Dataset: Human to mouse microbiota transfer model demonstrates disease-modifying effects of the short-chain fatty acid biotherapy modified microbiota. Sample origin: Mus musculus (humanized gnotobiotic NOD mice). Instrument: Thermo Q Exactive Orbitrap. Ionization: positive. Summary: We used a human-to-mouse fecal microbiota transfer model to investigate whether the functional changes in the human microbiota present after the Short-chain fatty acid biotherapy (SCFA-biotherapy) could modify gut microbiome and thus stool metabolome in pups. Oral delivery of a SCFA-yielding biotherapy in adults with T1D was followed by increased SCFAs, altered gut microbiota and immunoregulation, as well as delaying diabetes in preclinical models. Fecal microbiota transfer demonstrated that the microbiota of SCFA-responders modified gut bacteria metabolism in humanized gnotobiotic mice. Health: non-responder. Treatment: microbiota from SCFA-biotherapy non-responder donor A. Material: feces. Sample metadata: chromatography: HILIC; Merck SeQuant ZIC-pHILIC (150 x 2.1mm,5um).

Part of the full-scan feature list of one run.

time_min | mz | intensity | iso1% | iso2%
7.59 | 288.108 | 6.7e7 | 13 | 2
7.59 | 679.512 | 5.0e7 | 44 | 9
7.59 | 227.176 | 2.9e7 | 13 | -
7.59 | 696.539 | 7.2e6 | 46 | -
7.62 | 309.087 | 1.5e7 | - | -
7.62 | 380.134 | 9.2e6 | 23 | -
7.64 | 271.082 | 2.2e8 | 14 | -
7.66 | 382.150 | 3.0e7 | 21 | -
7.66 | 440.278 | 2.2e7 | 23 | -
7.66 | 312.108 | 1.8e7 | 13 | -
7.66 | 342.155 | 1.5e7 | 17 | -
7.66 | 236.093 | 1.5e7 | 12 | -
7.66 | 454.295 | 1.2e7 | 28 | -
7.66 | 322.143 | 1.0e7 | - | -
7.66 | 326.159 | 9.9e6 | - | -
7.66 | 352.138 | 9.0e6 | 15 | -
7.66 | 417.203 | 8.9e6 | - | -
7.66 | 294.098 | 8.5e6 | - | -
7.66 | 127.039 | 8.4e6 | - | -
7.66 | 310.129 | 7.5e6 | - | -
7.66 | 281.150 | 7.1e6 | - | -
7.67 | 160.097 | 3.6e8 | 7 | -
7.67 | 303.134 | 4.5e7 | 23 | -
7.67 | 123.056 | 4.1e7 | 7 | -
7.67 | 344.280 | 4.0e7 | 21 | -
7.67 | 142.087 | 3.3e7 | 6 | -
7.67 | 297.181 | 2.2e7 | 14 | -
7.67 | 260.129 | 1.5e7 | - | -
7.67 | 312.143 | 1.2e7 | - | -
7.67 | 237.124 | 1.1e7 | - | -
7.67 | 324.143 | 9.9e6 | - | -
7.69 | 273.098 | 3.7e7 | 12 | -
7.69 | 306.149 | 1.5e7 | - | -
7.69 | 283.166 | 8.2e6 | - | -
7.69 | 468.308 | 7.0e6 | 29 | -
7.69 | 541.267 | 6.7e6 | 46 | -
7.70 | 349.152 | 1.5e7 | 19 | -
7.72 | 203.140 | 3.3e7 | 9 | -
7.72 | 334.165 | 7.3e6 | - | -
7.73 | 218.093 | 8.2e6 | 19 | -
7.73 | 225.124 | 7.9e6 | - | -
7.73 | 258.134 | 7.2e6 | - | -
7.75 | 233.150 | 9.5e6 | - | -
7.75 | 200.092 | 8.8e6 | - | -
7.75 | 253.180 | 7.0e6 | 21 | -
7.75 | 211.134 | 6.9e6 | - | -
7.76 | 255.146 | 1.0e7 | 11 | -
7.76 | 174.149 | 8.6e6 | - | -
7.78 | 222.088 | 2.4e7 | 9 | -
7.78 | 116.071 | 2.2e7 | 7 | -
7.78 | 506.279 | 1.6e7 | 31 | 7
7.78 | 223.108 | 8.0e6 | 22 | -
7.78 | 215.056 | 6.6e6 | - | -
7.81 | 180.066 | 1.6e7 | 10 | -
7.81 | 196.097 | 1.3e7 | 11 | -
7.81 | 229.155 | 9.7e6 | 13 | -
7.82 | 199.108 | 1.9e7 | 9 | -
7.82 | 184.097 | 7.8e6 | - | -
7.82 | 158.082 | 7.0e6 | - | -
7.85 | 224.103 | 3.2e7 | 11 | -
7.85 | 166.087 | 1.2e7 | 11 | -
7.87 | 258.109 | 2.9e7 | 11 | -
7.87 | 206.093 | 9.5e6 | - | -
7.88 | 170.093 | 1.4e7 | 7 | -
7.88 | 294.133 | 7.5e6 | - | -
7.88 | 288.144 | 7.1e6 | - | -
7.90 | 151.062 | 6.8e6 | - | -
7.91 | 240.124 | 2.0e7 | 11 | -
7.93 | 450.161 | 1.9e7 | 24 | -
7.93 | 253.119 | 1.5e7 | - | -
7.93 | 236.103 | 8.5e6 | 21 | -
7.94 | 241.071 | 1.9e7 | 11 | -
7.96 | 238.144 | 8.1e6 | - | -
7.97 | 124.040 | 1.2e7 | - | -
8.00 | 230.103 | 9.5e7 | 12 | -
8.00 | 238.108 | 7.0e6 | - | -
8.03 | 206.082 | 1.9e7 | 12 | -
8.05 | 111.044 | 6.5e6 | - | -
8.06 | 243.134 | 4.0e7 | 12 | -
8.06 | 232.118 | 7.3e6 | - | -
8.08 | 213.124 | 1.3e7 | 10 | -
8.09 | 192.066 | 1.7e8 | 10 | 1
8.09 | 146.060 | 6.0e7 | 11 | -
8.09 | 189.124 | 1.6e7 | - | -
8.09 | 174.055 | 1.5e7 | 12 | -
8.09 | 214.048 | 7.9e6 | 13 | -
8.12 | 186.124 | 6.7e7 | 8 | -
8.12 | 615.404 | 1.3e7 | - | -
8.12 | 295.166 | 8.2e6 | 16 | -
8.14 | 212.104 | 1.6e7 | - | -
8.14 | 286.142 | 7.9e6 | - | -
8.15 | 186.077 | 1.1e7 | 11 | -
8.15 | 150.092 | 8.1e6 | - | -
8.15 | 256.130 | 6.6e6 | - | -
8.15 | 239.139 | 6.5e6 | - | -
8.17 | 250.108 | 3.4e7 | - | -
8.17 | 219.134 | 1.5e7 | - | -
8.17 | 248.092 | 1.0e7 | - | -
8.17 | 313.139 | 9.5e6 | 14 | -
8.21 | 185.093 | 2.2e7 | - | -
8.21 | 260.161 | 9.3e6 | 15 | -
8.21 | 204.087 | 7.4e6 | - | -
8.23 | 224.092 | 8.4e6 | 11 | -
8.24 | 227.103 | 4.4e7 | - | -
8.26 | 254.103 | 1.8e7 | - | -
8.26 | 113.071 | 9.6e6 | - | -
8.30 | 252.110 | 1.6e7 | - | -
8.35 | 128.082 | 7.8e6 | - | -
8.36 | 218.103 | 1.3e7 | 10 | -
8.36 | 244.119 | 1.2e7 | - | -
8.36 | 268.118 | 7.9e6 | - | -
8.38 | 170.082 | 2.1e7 | 10 | -
8.38 | 219.087 | 1.9e7 | 9 | -
8.44 | 283.142 | 6.7e6 | - | -
8.49 | 336.157 | 7.1e6 | - | -
8.50 | 292.118 | 7.8e6 | - | -
8.53 | 192.089 | 9.7e6 | - | -
8.55 | 373.281 | 9.4e6 | 24 | -
8.56 | 234.099 | 6.1e7 | 10 | -
8.56 | 238.072 | 2.0e7 | 13 | -
8.56 | 256.082 | 9.2e6 | 12 | -
8.59 | 116.071 | 9.1e7 | 7 | -
8.59 | 256.118 | 1.4e7 | - | -
8.59 | 134.081 | 9.8e6 | - | -
8.59 | 375.192 | 7.9e6 | 28 | -
8.62 | 319.129 | 1.4e7 | 25 | -
8.62 | 194.082 | 8.7e6 | - | -
8.67 | 190.050 | 1.3e7 | 10 | -
8.67 | 270.097 | 1.0e7 | 16 | -
8.68 | 230.103 | 7.9e7 | 11 | -
8.68 | 248.114 | 2.3e7 | 11 | -
8.68 | 264.134 | 8.4e6 | - | -
8.68 | 214.119 | 6.5e6 | - | -
8.68 | 240.098 | 6.4e6 | - | -
8.70 | 242.114 | 1.0e7 | - | -
8.70 | 268.105 | 7.2e6 | - | -
8.71 | 220.118 | 1.2e7 | - | -
8.71 | 126.055 | 9.7e6 | - | -
8.71 | 204.124 | 9.2e6 | 10 | -
8.73 | 160.134 | 2.8e7 | 10 | -
8.73 | 325.176 | 9.2e6 | - | -
8.79 | 229.119 | 6.9e7 | - | -
8.82 | 200.092 | 5.2e7 | 11 | 2
8.82 | 202.108 | 6.5e6 | 14 | -
8.85 | 222.116 | 2.6e7 | 11 | 8
8.85 | 172.097 | 2.3e7 | 10 | -
8.85 | 236.092 | 1.0e7 | - | -
8.85 | 246.145 | 7.0e6 | - | -
8.85 | 208.097 | 6.6e6 | - | -
8.91 | 285.157 | 8.4e6 | - | -
8.92 | 304.140 | 1.5e7 | 14 | -
8.92 | 224.129 | 7.0e6 | - | -
8.94 | 257.113 | 1.7e7 | - | -
8.95 | 190.108 | 1.3e7 | 9 | -
8.98 | 227.140 | 1.0e7 | 11 | -
8.98 | 300.120 | 8.4e6 | 15 | -
9.04 | 384.178 | 8.7e6 | - | -
9.10 | 230.150 | 1.0e7 | - | -
9.10 | 269.125 | 9.3e6 | - | -
9.13 | 265.102 | 8.4e6 | - | -
9.16 | 246.088 | 1.2e7 | - | -
9.16 | 297.145 | 1.2e7 | - | -
9.18 | 180.102 | 2.3e8 | 11 | 1
9.18 | 264.098 | 5.3e7 | - | -
9.18 | 258.145 | 2.0e7 | 11 | -
9.18 | 296.113 | 7.9e6 | - | -
9.19 | 236.078 | 1.0e7 | - | -
9.19 | 231.085 | 8.4e6 | - | -
9.23 | 164.092 | 8.3e6 | - | -
9.26 | 269.113 | 1.6e7 | - | -
9.26 | 156.066 | 1.4e7 | - | -
9.26 | 171.077 | 8.2e6 | - | -
9.27 | 237.085 | 2.3e7 | - | -
9.27 | 271.129 | 1.9e7 | - | -
9.30 | 136.062 | 1.4e7 | - | -
9.30 | 197.093 | 1.1e7 | 15 | -
9.33 | 215.103 | 3.9e8 | 10 | 1
9.33 | 137.046 | 4.7e7 | 6 | -
9.33 | 238.119 | 2.9e7 | 12 | -
9.33 | 214.108 | 1.5e7 | - | -
9.33 | 154.087 | 8.3e6 | - | -
9.35 | 168.066 | 1.1e7 | 11 | -
9.36 | 326.123 | 9.0e6 | 19 | -
9.38 | 256.130 | 7.2e6 | - | -
9.39 | 240.098 | 1.5e7 | - | -
9.41 | 268.118 | 2.6e7 | - | -
9.41 | 176.092 | 8.3e6 | - | -
9.41 | 262.165 | 7.4e6 | - | -
9.45 | 273.145 | 3.1e7 | 11 | -
9.47 | 146.082 | 1.8e7 | 11 | -
9.48 | 325.151 | 7.9e6 | - | -
9.50 | 146.118 | 2.4e7 | 8 | -
9.50 | 216.135 | 1.1e7 | - | -
9.51 | 258.109 | 2.3e7 | 13 | -
9.54 | 166.073 | 1.8e7 | 5 | -
9.54 | 314.123 | 7.6e6 | - | -
9.57 | 387.176 | 7.8e6 | - | -
9.57 | 359.266 | 7.7e6 | 24 | -
9.60 | 281.150 | 8.8e6 | - | -
9.63 | 270.134 | 7.3e6 | - | -
9.65 | 141.066 | 5.5e7 | 7 | -
9.65 | 206.103 | 3.7e7 | 7 | -
9.65 | 218.103 | 1.7e7 | - | -
9.69 | 177.066 | 7.1e6 | - | -
9.72 | 258.134 | 8.7e6 | - | -
9.74 | 256.082 | 2.8e7 | 13 | -
9.74 | 200.104 | 1.6e7 | 8 | -
9.75 | 247.108 | 6.6e6 | - | -
9.80 | 271.141 | 5.9e7 | 11 | -
9.80 | 174.077 | 3.7e7 | 9 | -
9.82 | 174.113 | 1.4e7 | 13 | -
9.82 | 190.108 | 1.4e7 | - | -
9.82 | 143.082 | 7.0e6 | - | -
9.83 | 260.067 | 9.3e6 | 15 | -
9.91 | 120.081 | 3.4e7 | 8 | -
9.94 | 166.087 | 1.3e8 | 10 | -
9.94 | 242.103 | 2.6e7 | 9 | -
9.94 | 309.181 | 1.5e7 | 19 | -
9.94 | 186.088 | 1.4e7 | 10 | -
9.94 | 176.114 | 1.2e7 | - | -
9.94 | 217.119 | 1.2e7 | 9 | -
9.94 | 286.128 | 1.0e7 | - | -
9.94 | 158.093 | 7.9e6 | - | -
9.95 | 255.134 | 4.7e7 | 16 | -
9.95 | 194.082 | 9.8e6 | - | -
9.97 | 233.150 | 7.9e6 | - | -
9.98 | 237.124 | 1.7e7 | - | -
10.00 | 294.155 | 1.4e7 | 15 | -
10.06 | 267.134 | 2.7e7 | 15 | 5
10.07 | 226.039 | 7.5e6 | - | -
10.13 | 259.129 | 4.2e7 | - | -
10.13 | 112.051 | 3.1e7 | - | -
10.15 | 296.134 | 1.4e7 | - | -
10.15 | 184.097 | 1.2e7 | 11 | -
10.15 | 334.093 | 9.5e6 | 19 | -
10.18 | 137.046 | 5.6e7 | 6 | -
10.22 | 226.108 | 1.9e7 | - | -
10.24 | 275.197 | 2.9e7 | - | -
10.24 | 228.098 | 2.6e7 | 11 | -
10.27 | 112.051 | 6.0e7 | 5 | -
10.30 | 296.150 | 1.3e7 | - | -
10.30 | 198.088 | 7.3e6 | - | -
10.30 | 222.088 | 6.4e6 | 12 | -
10.31 | 196.098 | 2.1e7 | 13 | -
10.33 | 174.022 | 3.4e7 | 7 | 6
10.33 | 244.118 | 1.5e7 | - | -
10.36 | 255.146 | 1.3e7 | - | -
10.36 | 261.096 | 1.0e7 | - | -
10.42 | 272.113 | 2.4e7 | - | -
10.42 | 299.124 | 2.0e7 | - | -
10.42 | 319.140 | 8.7e6 | 20 | -
10.45 | 140.071 | 4.9e7 | 8 | -
10.45 | 287.124 | 1.7e7 | - | -
10.45 | 262.129 | 1.3e7 | - | -
10.46 | 160.074 | 1.2e7 | - | -
10.48 | 285.108 | 1.0e7 | 12 | -
10.51 | 260.161 | 8.2e6 | 11 | -
10.51 | 144.102 | 6.4e6 | - | -
10.53 | 132.102 | 1.3e8 | 7 | -
10.53 | 315.167 | 2.9e7 | 15 | 5
10.53 | 139.119 | 1.5e7 | - | -
10.53 | 398.204 | 1.3e7 | 17 | -
10.54 | 335.181 | 8.1e6 | - | -
10.54 | 86.097 | 6.9e6 | - | -
10.56 | 254.114 | 1.1e8 | 13 | -
10.56 | 186.077 | 8.5e7 | 10 | 1
10.56 | 228.051 | 8.6e6 | - | -
10.56 | 162.113 | 6.7e6 | - | -
10.57 | 204.087 | 1.3e8 | 9 | 1
10.57 | 342.139 | 2.2e7 | 13 | 8
10.57 | 226.069 | 2.1e7 | 10 | -
10.57 | 366.166 | 1.1e7 | 18 | -
10.57 | 251.103 | 6.6e6 | - | -
10.62 | 141.066 | 5.8e8 | 7 | -
10.62 | 168.066 | 2.5e7 | 10 | -
10.62 | 347.095 | 6.4e6 | - | -
10.63 | 123.056 | 9.8e7 | 7 | -
10.63 | 268.118 | 8.8e6 | - | -
10.69 | 378.177 | 7.3e6 | - | -
10.71 | 227.139 | 7.3e6 | - | -
10.74 | 297.145 | 1.2e7 | 15 | -
10.74 | 290.124 | 8.1e6 | - | -
10.74 | 240.087 | 7.7e6 | - | -
10.75 | 343.162 | 1.3e7 | 20 | -
10.75 | 206.103 | 1.0e7 | 8 | 57
10.75 | 232.119 | 1.0e7 | - | -
10.75 | 144.066 | 9.7e6 | - | -
10.75 | 159.077 | 7.5e6 | - | -
10.75 | 162.076 | 6.5e6 | - | -
10.77 | 182.082 | 1.2e8 | 10 | 1
10.81 | 254.139 | 8.3e6 | - | -
10.83 | 230.114 | 1.8e7 | 12 | -
10.84 | 208.061 | 5.6e8 | 11 | 1
10.84 | 162.055 | 1.0e8 | 11 | -
10.84 | 130.087 | 7.1e7 | 7 | -
10.84 | 137.046 | 6.9e7 | 6 | -
10.84 | 230.043 | 5.3e7 | 11 | -
10.84 | 269.089 | 5.2e7 | - | -
10.84 | 216.087 | 3.9e7 | 8 | -
10.84 | 190.050 | 2.7e7 | 12 | -
10.84 | 274.141 | 2.5e7 | 15 | -
10.84 | 437.096 | 6.9e6 | - | -
10.86 | 291.071 | 9.9e6 | - | -
10.86 | 301.090 | 9.3e6 | - | -
10.89 | 360.165 | 1.5e7 | - | -
10.89 | 268.105 | 1.4e7 | - | -
10.89 | 217.119 | 6.6e6 | - | -
10.93 | 152.057 | 1.6e7 | - | -
10.93 | 196.109 | 1.2e7 | 10 | -
10.96 | 307.141 | 4.5e7 | 13 | -
10.96 | 198.077 | 2.5e7 | - | -
10.96 | 301.152 | 1.5e7 | 16 | -
11.01 | 288.108 | 1.9e7 | 16 | -
11.05 | 132.102 | 5.2e7 | - | -
11.05 | 258.109 | 1.2e7 | 12 | -
11.05 | 256.118 | 1.2e7 | - | -
11.05 | 139.119 | 8.7e6 | - | -
11.07 | 150.078 | 2.5e7 | 9 | -
11.07 | 236.092 | 1.1e7 | - | -
11.10 | 161.093 | 2.5e7 | 8 | -
11.16 | 118.087 | 5.4e7 | - | -
11.16 | 173.093 | 1.8e7 | 10 | -
11.17 | 311.122 | 4.7e7 | 15 | -
11.17 | 184.072 | 1.5e7 | - | -
11.19 | 289.140 | 2.3e8 | 13 | -
11.19 | 139.051 | 3.2e7 | 8 | -
11.24 | 160.097 | 1.4e7 | 10 | -
11.24 | 219.135 | 7.1e6 | - | -
11.25 | 144.102 | 7.7e6 | - | -
11.27 | 280.140 | 1.3e7 | 11 | -
11.27 | 260.113 | 9.0e6 | - | -
11.27 | 322.189 | 6.8e6 | 22 | -
11.28 | 154.050 | 2.3e7 | 9 | -
11.28 | 188.103 | 7.1e6 | - | -
11.28 | 374.158 | 6.8e6 | - | -
11.30 | 191.103 | 6.6e6 | - | -
11.31 | 229.119 | 7.2e6 | - | -
11.33 | 160.061 | 1.3e7 | 7 | -
11.37 | 150.059 | 9.6e7 | 6 | 4
11.37 | 212.093 | 6.1e7 | 11 | -
11.37 | 133.032 | 1.7e7 | 6 | 5
11.37 | 294.182 | 8.9e6 | - | -
11.37 | 228.087 | 6.7e6 | 11 | -
11.39 | 170.082 | 5.7e7 | 9 | -
11.39 | 261.181 | 7.5e6 | 19 | -
11.43 | 174.113 | 2.7e7 | - | -
11.43 | 331.235 | 8.7e6 | 21 | -
11.43 | 216.098 | 7.0e6 | - | -
11.46 | 302.136 | 2.5e7 | - | -
11.48 | 111.044 | 1.0e7 | - | -
11.49 | 327.168 | 2.1e7 | 15 | -
11.49 | 224.092 | 6.7e6 | - | -
11.52 | 180.077 | 6.1e7 | 8 | -
11.54 | 174.077 | 9.7e6 | - | -
11.55 | 188.092 | 3.6e7 | 10 | -
11.57 | 186.113 | 2.3e7 | 10 | 10
11.58 | 187.108 | 2.4e7 | 10 | -
11.58 | 188.071 | 9.8e6 | - | -
11.60 | 205.098 | 2.2e7 | - | -
11.60 | 345.178 | 1.3e7 | 17 | -
11.63 | 258.182 | 1.8e7 | 12 | -
11.63 | 261.145 | 1.2e7 | - | -
11.63 | 218.129 | 7.1e6 | - | -
11.64 | 189.124 | 2.0e8 | 8 | -
11.64 | 130.050 | 1.3e7 | 7 | -
11.67 | 162.113 | 5.0e7 | 8 | -
11.69 | 198.077 | 3.8e7 | - | -
11.69 | 229.069 | 2.2e7 | - | -
11.69 | 189.076 | 1.5e7 | - | -
11.69 | 251.103 | 6.8e6 | - | -
11.78 | 222.134 | 7.4e6 | - | -
11.78 | 277.159 | 7.2e6 | 18 | -
11.80 | 341.207 | 8.3e6 | 26 | -
11.83 | 276.156 | 5.7e7 | - | -
11.83 | 200.104 | 9.9e6 | 10 | -
11.83 | 260.125 | 9.2e6 | - | -
11.83 | 264.109 | 7.9e6 | - | -
11.84 | 244.093 | 1.2e7 | 11 | -
11.84 | 259.141 | 9.5e6 | - | -
11.95 | 216.087 | 4.2e7 | - | -
11.96 | 277.090 | 1.1e7 | - | -
11.99 | 288.204 | 2.3e7 | 15 | -
12.02 | 330.155 | 1.1e7 | - | -
12.02 | 232.118 | 1.0e7 | - | -
12.05 | 230.103 | 1.7e7 | 11 | -
12.07 | 242.103 | 2.6e7 | 14 | -
12.07 | 104.071 | 1.6e7 | - | -
12.08 | 184.061 | 7.4e7 | - | -
12.08 | 260.197 | 2.1e7 | 15 | -
12.08 | 290.124 | 1.1e7 | - | -
12.08 | 318.131 | 1.0e7 | 14 | -
12.08 | 175.108 | 9.6e6 | - | -
12.13 | 168.066 | 6.6e6 | - | -
12.16 | 239.140 | 2.5e7 | 14 | -
12.16 | 303.119 | 1.5e7 | 14 | -
12.17 | 278.124 | 1.2e7 | - | -
12.17 | 172.109 | 1.1e7 | - | -
12.17 | 196.061 | 7.5e6 | 9 | -
12.17 | 204.124 | 6.9e6 | - | -
12.19 | 130.087 | 1.4e7 | 7 | -
